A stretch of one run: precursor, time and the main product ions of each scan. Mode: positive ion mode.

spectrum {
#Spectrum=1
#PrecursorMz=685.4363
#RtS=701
220.128[2];280.261[3];
283.261[5];318.240[3];
366.260[4];495.266[6];
496.270[16];497.274[4];
551.329[7];552.333[29];
553.336[10];607.393[4];
608.396[19];609.398[8];
610.403[3];664.459[5];
665.462[4];685.437[100]
}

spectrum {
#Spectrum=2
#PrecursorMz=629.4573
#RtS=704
139.070[9];149.127[18];
151.142[19];155.101[10];
167.138[22];195.133[100];
196.137[12];220.127[14];
245.222[9];263.234[12];
279.230[10];280.261[10];
318.238[74];319.242[15];
320.253[8];334.234[19];
336.250[14];434.318[20]
}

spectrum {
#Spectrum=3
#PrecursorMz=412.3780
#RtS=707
156.133[100];157.136[10];
174.144[8];184.022[2];
214.176[11];270.240[8];
366.372[3]
}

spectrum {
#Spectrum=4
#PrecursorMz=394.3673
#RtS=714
121.097[3];133.080[4];
138.122[5];142.118[4];
149.018[3];156.133[100];
157.136[10];158.149[42];
159.152[3];173.004[2];
195.118[4];239.233[3];
256.260[18];257.263[4];
284.292[7];295.273[3];
379.314[5];394.367[9]
}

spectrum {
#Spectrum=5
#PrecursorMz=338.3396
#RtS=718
119.080[22];135.110[46];
149.127[29];153.123[20];
154.117[33];161.127[22];
163.143[32];170.005[24];
206.110[44];219.207[26];
220.126[100];221.130[23];
240.228[31];261.218[44];
278.245[29];280.261[34];
295.272[31];336.249[40]
}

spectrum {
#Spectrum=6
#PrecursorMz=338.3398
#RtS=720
121.096[55];135.111[65];
145.095[32];147.111[32];
149.127[26];153.121[26];
154.117[38];163.142[27];
177.160[28];181.153[28];
206.111[28];220.127[100];
240.229[31];261.218[50];
278.246[49];280.260[43];
295.273[44];336.250[29]
}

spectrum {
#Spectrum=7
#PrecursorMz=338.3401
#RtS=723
121.096[30];135.111[41];
149.127[29];155.990[20];
159.111[19];163.107[21];
170.006[24];206.111[34];
220.127[100];240.229[23];
261.219[33];277.261[19];
278.245[38];280.260[24];
295.272[33];297.290[24];
336.250[36];338.342[20]
}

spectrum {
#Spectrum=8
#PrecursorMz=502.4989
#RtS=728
239.233[8];256.261[9];
264.266[4];266.282[27];
267.285[5];268.297[100];
269.300[10];408.420[2]
}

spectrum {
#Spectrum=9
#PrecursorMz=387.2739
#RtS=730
144.133[15];208.992[11];
233.029[11];241.018[44];
243.014[18];247.045[10];
267.266[10];284.293[14];
303.302[14];321.314[27];
338.340[80];339.344[22];
341.197[20];341.304[54];
342.306[17];383.370[77];
384.374[24];385.292[100]
}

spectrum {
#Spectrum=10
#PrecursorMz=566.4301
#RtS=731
254.142[50];255.140[19];
267.266[65];282.277[36];
284.292[23];341.303[89];
342.307[22];371.226[29];
387.274[100];387.776[43];
388.273[44];388.774[19];
415.235[35];433.246[20];
489.272[22];507.283[65];
508.286[18];509.280[27]
}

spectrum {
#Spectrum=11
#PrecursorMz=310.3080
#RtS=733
121.095[51];123.111[19];
125.091[24];128.102[22];
135.111[70];139.106[33];
149.127[54];153.122[19];
163.143[35];165.122[22];
177.159[24];179.138[19];
226.248[20];247.203[70];
268.297[100];269.300[23];
270.276[29];310.308[34]
}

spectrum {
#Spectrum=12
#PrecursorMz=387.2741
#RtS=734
208.992[4];233.029[5];
241.019[15];243.014[5];
247.044[4];282.276[9];
284.293[7];303.303[7];
321.314[11];324.324[4];
338.340[35];339.344[10];
341.197[8];341.304[22];
342.307[7];383.370[14];
384.375[4];385.292[100]
}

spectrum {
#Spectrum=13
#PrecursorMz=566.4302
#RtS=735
177.108[16];254.141[24];
267.265[34];282.276[74];
283.261[33];283.279[20];
284.292[26];311.293[30];
327.199[19];341.303[44];
371.226[100];387.274[49];
387.776[22];388.273[26];
504.514[39];506.529[18];
507.284[32];520.509[19]
}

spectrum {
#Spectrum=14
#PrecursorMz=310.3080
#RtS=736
121.096[48];131.080[21];
135.111[39];139.106[28];
145.096[18];149.091[29];
149.127[35];163.107[18];
163.144[20];165.122[20];
169.117[19];179.138[25];
247.202[100];256.260[22];
268.297[56];270.276[49];
293.210[19];310.308[24]
}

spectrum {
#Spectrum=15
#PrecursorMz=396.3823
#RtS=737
138.122[2];156.133[50];
157.136[4];158.149[100];
159.152[9];239.234[2];
256.260[54];257.264[11];
268.260[2];284.292[2];
311.292[8];379.312[3];
393.209[5];394.368[4];
396.383[28]
}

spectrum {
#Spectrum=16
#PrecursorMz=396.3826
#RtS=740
156.133[34];157.136[3];
158.149[100];159.152[10];
228.228[2];256.261[60];
257.264[10];311.292[4];
393.208[2];394.366[2];
396.383[28]
}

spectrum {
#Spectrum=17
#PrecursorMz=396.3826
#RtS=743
156.133[7];158.149[100];
159.152[10];256.260[37];
257.264[7];396.383[28]
}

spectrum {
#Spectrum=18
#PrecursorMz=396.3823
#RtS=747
156.133[6];158.149[100];
159.152[10];256.260[37];
257.263[7];396.383[29]
}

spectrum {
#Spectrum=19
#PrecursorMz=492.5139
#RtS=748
133.080[2];225.217[3];
239.233[6];242.244[2];
242.281[4];254.281[75];
255.285[13];256.260[8];
257.264[2];268.297[36];
269.301[6];283.173[2];
478.499[4];489.366[2];
492.514[100]
}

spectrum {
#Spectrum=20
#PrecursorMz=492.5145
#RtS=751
133.080[2];225.217[2];
239.234[6];242.245[3];
242.281[3];254.281[80];
255.285[15];256.261[9];
268.297[31];269.301[7];
283.173[2];478.499[3];
492.515[100]
}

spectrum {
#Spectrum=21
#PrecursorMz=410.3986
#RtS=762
128.137[2];156.133[20];
157.136[2];170.149[3];
172.165[100];173.168[14];
174.144[12];195.118[3];
239.234[2];256.261[7];
366.373[4];410.399[17]
}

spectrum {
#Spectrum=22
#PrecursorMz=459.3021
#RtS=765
235.048[36];236.051[5];
291.112[100];292.115[17];
293.119[2];347.176[91];
348.179[20];349.181[3];
403.238[2];455.492[6];
457.277[9];457.314[13];
457.350[86]
}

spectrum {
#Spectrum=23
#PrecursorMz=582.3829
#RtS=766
122.091[47];124.081[87];
133.080[26];177.107[27];
282.276[9];283.261[9];
290.206[9];298.306[11];
311.292[12];347.175[21];
371.226[20];403.239[10];
474.314[42];475.317[9];
530.376[24];579.352[100];
579.498[17];580.355[39]
}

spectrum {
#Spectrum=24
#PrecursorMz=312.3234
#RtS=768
131.080[5];133.095[6];
135.112[5];145.095[6];
147.111[7];149.091[5];
149.128[5];163.106[9];
165.122[7];179.138[10];
193.154[5];247.202[25];
255.228[11];256.260[5];
270.276[11];293.208[6];
310.308[5];312.324[100]
}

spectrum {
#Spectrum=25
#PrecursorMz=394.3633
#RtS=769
133.080[3];138.123[4];
149.018[3];156.133[40];
157.136[5];158.149[100];
159.151[8];195.117[4];
256.261[16];257.264[4];
391.159[4];394.368[3]
}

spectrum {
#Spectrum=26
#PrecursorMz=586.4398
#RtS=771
124.081[9];133.080[17];
177.107[17];195.118[6];
270.240[9];279.229[6];
288.251[6];298.272[10];
318.237[6];327.200[8];
371.227[10];418.250[16];
474.313[100];475.317[22];
530.376[40];531.380[17];
583.493[10];586.440[12]
}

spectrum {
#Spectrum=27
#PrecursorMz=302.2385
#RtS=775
139.105[6];149.129[6];
212.233[100];213.236[20];
243.991[6];245.223[8];
247.239[6];254.246[7];
257.263[6];264.027[6];
282.276[7];298.309[49];
298.347[7];299.144[12];
299.179[12];299.218[6];
299.312[39];300.288[9]
}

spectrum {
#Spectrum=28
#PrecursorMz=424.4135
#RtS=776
133.080[4];170.006[4];
184.021[3];184.165[4];
186.180[100];187.184[16];
195.118[2];239.145[3];
256.260[13];257.264[3];
341.264[6];424.415[12]
}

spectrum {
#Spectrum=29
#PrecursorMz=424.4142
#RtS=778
130.153[3];133.080[11];
142.117[4];170.006[6];
172.001[4];177.107[5];
184.021[10];184.164[8];
184.200[4];186.181[100];
187.184[13];195.119[4];
198.039[4];239.146[6];
256.260[33];341.264[13];
421.241[3];424.413[14]
}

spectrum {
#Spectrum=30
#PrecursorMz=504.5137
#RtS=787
239.233[8];256.260[10];
264.266[3];266.281[35];
267.285[7];268.297[100];
269.301[18];504.515[10]
}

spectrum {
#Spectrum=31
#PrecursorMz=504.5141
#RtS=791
239.233[9];256.260[11];
264.266[3];266.281[44];
267.285[8];268.297[100];
269.301[17];394.404[2];
408.419[2];504.514[12]
}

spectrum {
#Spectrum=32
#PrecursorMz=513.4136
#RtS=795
133.080[7];177.107[6];
239.145[2];268.297[4];
269.301[9];270.304[8];
271.309[3];280.262[4];
283.173[2];327.199[4];
341.304[6];342.307[2];
347.176[3];385.290[2];
509.545[24];510.550[10];
511.398[4];513.413[100]
}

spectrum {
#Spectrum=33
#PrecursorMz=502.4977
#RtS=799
239.233[8];256.260[10];
264.266[6];266.282[33];
267.285[6];268.297[100];
269.301[10]
}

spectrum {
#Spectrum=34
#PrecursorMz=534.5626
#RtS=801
239.233[4];256.260[3];
268.297[8];269.300[2];
278.246[2];280.261[3];
282.276[2];294.313[2];
296.256[2];296.329[59];
297.332[13];298.273[3];
363.788[5];408.787[4];
531.387[40];531.460[2];
532.391[17];534.562[100]
}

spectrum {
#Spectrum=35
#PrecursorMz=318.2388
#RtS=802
155.990[46];158.006[25];
163.007[17];170.006[35];
172.000[17];183.997[21];
186.037[19];198.013[17];
198.037[28];199.045[18];
212.056[18];219.170[18];
226.069[18];255.110[31];
255.228[41];297.154[18];
315.177[100];318.238[90]
}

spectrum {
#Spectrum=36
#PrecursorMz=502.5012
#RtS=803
239.234[2];247.239[3];
256.261[4];264.266[32];
265.269[6];266.281[44];
267.285[8];268.297[19];
269.301[2];352.356[2];
366.372[2];380.388[3];
394.403[4];406.403[2];
408.419[2];419.904[2];
420.420[2];502.499[100]
}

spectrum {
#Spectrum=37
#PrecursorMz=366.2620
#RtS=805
151.090[6];176.139[7];
184.024[6];194.110[8];
244.154[11];256.259[14];
266.133[6];280.149[16];
281.155[6];318.238[28];
319.242[8];320.254[88];
321.257[20];324.324[100];
325.327[22];363.196[8];
364.243[11];366.261[9]
}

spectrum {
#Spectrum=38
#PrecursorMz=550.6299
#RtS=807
239.233[2];256.261[2];
268.297[35];269.300[7];
506.530[100];507.533[37];
508.537[6];547.381[3];
550.629[71]
}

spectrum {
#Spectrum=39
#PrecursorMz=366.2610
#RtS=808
176.138[9];180.094[7];
194.111[10];206.112[6];
210.106[5];220.127[9];
222.106[7];244.153[12];
256.260[53];257.265[8];
280.150[13];318.239[27];
320.254[94];321.256[21];
324.324[100];325.327[22];
364.243[11];366.261[6]
}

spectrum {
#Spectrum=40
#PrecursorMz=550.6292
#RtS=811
133.080[1];177.107[2];
239.233[2];256.260[2];
266.282[2];268.297[17];
269.300[4];280.262[1];
504.515[1];506.530[49];
507.534[19];508.537[3];
546.408[2];547.378[4];
547.489[1];548.378[1];
550.630[100]
}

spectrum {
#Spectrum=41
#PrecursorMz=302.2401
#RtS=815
184.021[10];198.038[7];
200.030[7];210.037[6];
212.054[11];212.233[100];
213.235[15];214.048[7];
224.054[10];226.047[7];
226.071[7];238.071[10];
255.152[9];298.307[9];
299.151[7];299.180[22];
299.312[9];300.286[8]
}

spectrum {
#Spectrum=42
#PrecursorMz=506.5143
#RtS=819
239.234[9];256.261[11];
257.264[2];266.282[50];
267.285[10];268.297[100];
269.301[20];394.403[2];
408.419[2];422.435[2];
504.515[14]
}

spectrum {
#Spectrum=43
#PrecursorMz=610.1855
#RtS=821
133.080[7];147.060[7];
221.080[36];222.081[9];
239.092[11];266.996[24];
281.049[29];282.048[9];
285.007[12];299.059[10];
318.238[28];355.069[100];
356.069[37];357.066[21];
400.984[13];415.036[9];
578.459[7];606.428[11]
}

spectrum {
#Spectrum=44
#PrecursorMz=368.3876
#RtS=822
176.138[1];194.109[1];
200.196[1];214.213[1];
256.260[28];257.264[6];
258.266[1];280.150[1];
283.261[6];284.265[1];
320.254[7];321.258[1];
324.324[7];325.328[2];
339.195[1];366.260[1];
368.388[100]
}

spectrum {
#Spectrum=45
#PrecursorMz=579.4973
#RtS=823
122.090[1];177.107[2];
199.166[2];280.261[1];
283.261[4];284.263[2];
296.254[1];371.225[2];
534.561[2];535.563[1];
575.415[39];576.382[1];
576.418[30];576.525[2];
577.374[8];577.412[6];
577.487[1];579.497[100]
}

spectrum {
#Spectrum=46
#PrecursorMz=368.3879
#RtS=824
173.005[2];190.082[1];
194.111[3];200.196[1];
244.154[2];256.260[28];
256.297[1];257.264[5];
280.149[2];283.260[15];
319.238[1];320.255[14];
321.259[4];324.324[19];
325.327[3];350.284[1];
366.261[2];368.387[100]
}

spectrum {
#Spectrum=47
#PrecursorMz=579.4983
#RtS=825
122.091[2];133.081[1];
177.106[2];205.102[1];
283.261[1];284.263[1];
318.239[1];371.227[3];
429.320[2];506.529[1];
534.561[2];575.376[2];
575.414[34];576.418[27];
576.550[1];577.375[8];
577.418[7];579.497[100]
}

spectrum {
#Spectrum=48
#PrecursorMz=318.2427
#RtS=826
155.991[21];158.005[27];
160.000[30];170.006[27];
173.002[24];183.997[35];
185.992[21];198.013[20];
199.043[19];213.061[21];
219.175[18];226.044[20];
255.229[100];274.063[24];
283.139[29];315.177[79];
316.209[22];318.239[87]
}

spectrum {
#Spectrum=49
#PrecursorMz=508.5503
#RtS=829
239.233[8];256.260[9];
257.264[2];266.282[14];
267.285[6];268.297[100];
269.301[20];270.305[2];
504.515[4];505.518[4];
506.530[97];508.544[32]
}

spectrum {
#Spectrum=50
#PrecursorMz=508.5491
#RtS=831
239.233[7];256.260[9];
257.263[2];266.282[15];
267.285[6];268.297[100];
269.301[21];270.305[2];
504.514[3];505.518[4];
506.530[98];508.545[41]
}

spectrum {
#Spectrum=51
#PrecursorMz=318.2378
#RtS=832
155.990[33];158.006[21];
170.006[27];174.001[20];
182.021[21];183.997[20];
184.021[23];198.014[21];
210.123[21];219.170[33];
255.228[100];256.233[22];
274.064[26];302.071[28];
315.177[62];316.176[22];
316.209[22];318.239[90]
}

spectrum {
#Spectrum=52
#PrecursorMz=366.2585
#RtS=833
176.139[17];194.111[12];
220.127[6];236.123[5];
244.154[15];256.261[27];
257.263[6];280.150[6];
318.238[34];319.241[7];
320.254[100];321.256[25];
322.197[6];324.324[60];
325.327[12];363.198[9];
364.245[17];366.260[14]
}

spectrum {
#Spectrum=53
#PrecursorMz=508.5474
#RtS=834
239.233[7];256.260[10];
266.281[14];267.285[6];
268.297[99];269.301[20];
270.305[2];504.514[3];
505.518[4];506.530[100];
508.545[52]
}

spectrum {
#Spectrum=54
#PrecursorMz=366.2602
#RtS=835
176.138[13];194.111[11];
220.127[8];244.154[16];
256.261[20];280.149[14];
318.239[28];319.241[7];
320.254[100];321.258[17];
322.197[5];324.324[60];
325.328[9];363.160[6];
363.198[8];364.208[5];
364.245[16];366.259[7]
}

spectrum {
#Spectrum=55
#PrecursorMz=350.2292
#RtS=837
180.094[29];194.111[69];
206.111[32];220.127[25];
222.106[39];234.106[58];
236.122[65];246.143[28];
248.122[100];262.138[29];
276.155[32];304.187[31];
307.309[22];347.166[24];
347.204[29];347.331[44];
348.213[30];350.230[79]
}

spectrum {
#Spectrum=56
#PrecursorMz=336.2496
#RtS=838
178.154[9];194.111[9];
206.111[39];212.139[10];
215.031[14];215.124[10];
217.029[10];220.127[100];
221.131[12];232.088[10];
240.266[34];280.261[13];
292.223[9];297.286[9];
332.330[10];333.187[17];
334.233[24];336.249[35]
}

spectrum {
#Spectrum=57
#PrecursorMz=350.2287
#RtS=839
194.110[69];210.106[24];
215.031[31];222.106[67];
234.106[24];236.122[100];
246.141[27];248.123[88];
251.032[31];262.140[31];
276.154[32];304.185[31];
307.307[25];347.163[45];
347.204[32];347.333[31];
348.215[25];350.230[74]
}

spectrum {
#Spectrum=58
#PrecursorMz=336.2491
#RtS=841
129.982[10];178.155[10];
206.111[29];212.139[10];
215.032[17];220.126[100];
232.089[16];240.265[39];
241.269[15];278.245[12];
280.260[19];295.274[13];
297.289[17];332.217[12];
332.329[11];333.329[11];
334.235[26];336.249[40]
}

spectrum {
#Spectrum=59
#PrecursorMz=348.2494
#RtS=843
194.110[91];206.112[41];
215.031[35];216.919[33];
218.071[31];220.127[35];
222.106[35];232.088[42];
234.106[50];236.122[76];
248.123[78];283.260[100];
284.263[41];305.295[52];
307.308[50];345.188[83];
345.226[39];346.345[34]
}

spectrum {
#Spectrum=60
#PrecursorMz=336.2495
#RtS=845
129.982[7];206.111[42];
212.139[16];220.127[100];
221.130[13];232.089[14];
240.264[32];241.269[8];
278.246[15];280.261[24];
295.272[17];296.292[27];
297.288[17];332.328[11];
333.187[12];333.327[11];
334.235[21];336.250[26]
}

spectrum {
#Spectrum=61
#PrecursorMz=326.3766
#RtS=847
147.112[1];149.128[2];
161.128[2];163.143[2];
215.885[2];243.881[6];
245.223[7];245.877[3];
247.238[2];261.892[2];
263.234[5];277.214[5];
280.262[2];282.277[6];
310.308[2];324.207[5];
324.324[2];326.376[100]
}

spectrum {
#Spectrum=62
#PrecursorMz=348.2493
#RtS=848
137.102[100];194.111[44];
206.110[20];217.857[45];
220.125[15];222.106[20];
233.173[17];234.107[21];
235.870[16];236.122[47];
248.123[40];276.155[16];
279.226[18];283.260[25];
284.264[18];304.186[22];
345.188[18];345.226[14]
}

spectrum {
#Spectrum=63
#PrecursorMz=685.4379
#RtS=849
137.102[5];194.110[5];
221.079[4];233.172[9];
318.239[7];334.233[4];
336.249[4];355.068[4];
366.259[5];371.162[6];
496.270[12];552.334[15];
553.336[5];608.395[11];
609.399[5];664.459[5];
683.380[4];685.437[100]
}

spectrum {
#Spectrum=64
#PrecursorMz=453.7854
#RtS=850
133.080[32];137.102[39];
140.063[37];158.149[31];
170.006[40];235.061[31];
243.882[43];244.045[31];
256.261[52];268.061[78];
318.238[55];318.790[34];
361.169[31];368.350[36];
450.466[100];451.215[42];
451.253[32];451.471[33]
}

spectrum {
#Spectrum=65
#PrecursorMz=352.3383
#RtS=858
137.101[41];164.867[91];
172.858[23];185.888[22];
200.862[20];201.861[16];
202.866[18];210.875[29];
218.865[15];221.854[16];
252.871[16];254.866[100];
255.868[25];258.860[16];
272.877[37];349.181[56];
350.185[15];350.228[18]
}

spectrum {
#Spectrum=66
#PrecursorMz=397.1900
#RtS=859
141.954[38];184.014[26];
195.119[57];266.165[27];
302.849[25];310.157[76];
311.161[19];312.811[45];
313.166[71];314.809[29];
315.161[38];315.810[22];
327.200[24];331.176[24];
332.817[21];335.189[100];
393.210[25];395.302[19]
}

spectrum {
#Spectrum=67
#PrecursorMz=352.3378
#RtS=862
133.060[21];137.101[28];
172.857[100];184.859[24];
185.888[40];190.866[39];
194.110[33];199.869[24];
203.859[50];208.879[25];
227.196[34];239.863[29];
254.868[32];272.877[23];
299.784[39];308.802[25];
349.184[50];350.184[22]
}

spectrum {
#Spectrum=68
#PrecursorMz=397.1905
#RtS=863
140.982[44];141.955[100];
142.001[37];154.999[36];
169.012[67];169.997[75];
170.992[36];172.858[55];
185.887[51];190.868[62];
218.862[77];283.261[36];
283.867[36];288.798[36];
295.271[71];296.293[44];
309.149[42];311.292[100]
}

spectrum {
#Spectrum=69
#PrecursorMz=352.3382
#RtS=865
158.956[26];168.862[49];
172.857[100];184.860[40];
185.887[43];190.868[43];
202.891[29];208.880[42];
217.866[37];222.843[44];
232.766[47];236.877[30];
246.859[59];254.866[51];
258.860[32];289.788[29];
299.784[46];349.180[34]
}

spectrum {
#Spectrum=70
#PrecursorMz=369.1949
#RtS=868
155.982[24];169.998[21];
172.857[100];185.889[42];
190.868[21];200.864[36];
218.861[22];225.839[21];
229.906[24];230.864[23];
244.788[58];252.870[31];
258.860[23];262.800[29];
268.260[73];270.802[20];
280.810[31];324.325[41]
}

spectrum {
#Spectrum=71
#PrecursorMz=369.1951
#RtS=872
155.983[25];169.996[35];
172.858[59];185.888[28];
190.868[23];192.957[25];
200.862[48];203.900[35];
213.842[26];214.802[37];
215.839[31];216.798[35];
221.911[31];244.789[78];
248.832[25];262.796[24];
268.261[100];314.771[28]
}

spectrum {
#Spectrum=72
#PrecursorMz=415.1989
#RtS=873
140.983[59];155.982[56];
159.976[45];169.998[45];
172.857[100];174.872[59];
190.867[54];200.864[78];
203.862[33];205.857[55];
224.043[33];226.049[60];
226.873[50];234.858[34];
244.831[34];246.857[77];
280.862[39];295.193[34]
}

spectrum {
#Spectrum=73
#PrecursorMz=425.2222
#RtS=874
141.953[29];169.997[30];
182.071[24];184.012[35];
198.029[30];233.172[73];
254.094[35];266.166[67];
308.160[34];310.158[100];
311.161[37];311.863[32];
336.177[28];338.187[32];
340.240[23];341.830[27];
346.133[24];369.193[33]
}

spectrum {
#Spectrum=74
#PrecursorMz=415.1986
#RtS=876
131.924[94];149.018[100];
172.858[53];179.922[53];
188.009[70];192.858[58];
195.953[55];197.952[58];
200.864[65];202.868[53];
203.861[62];226.048[75];
237.905[65];246.858[83];
257.824[67];280.813[65];
295.192[68];298.753[53]
}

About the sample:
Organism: Aspergillus fumigatus
Mass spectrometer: impact II
Medium: AF6
Strain: CBS144.89
Dataset: Aspergillus fumigatus CBS144.89 in different media
Tags: Aspergillus fumigatus, Aspergillus, Aspergillus nidulans FGSC A4
Repository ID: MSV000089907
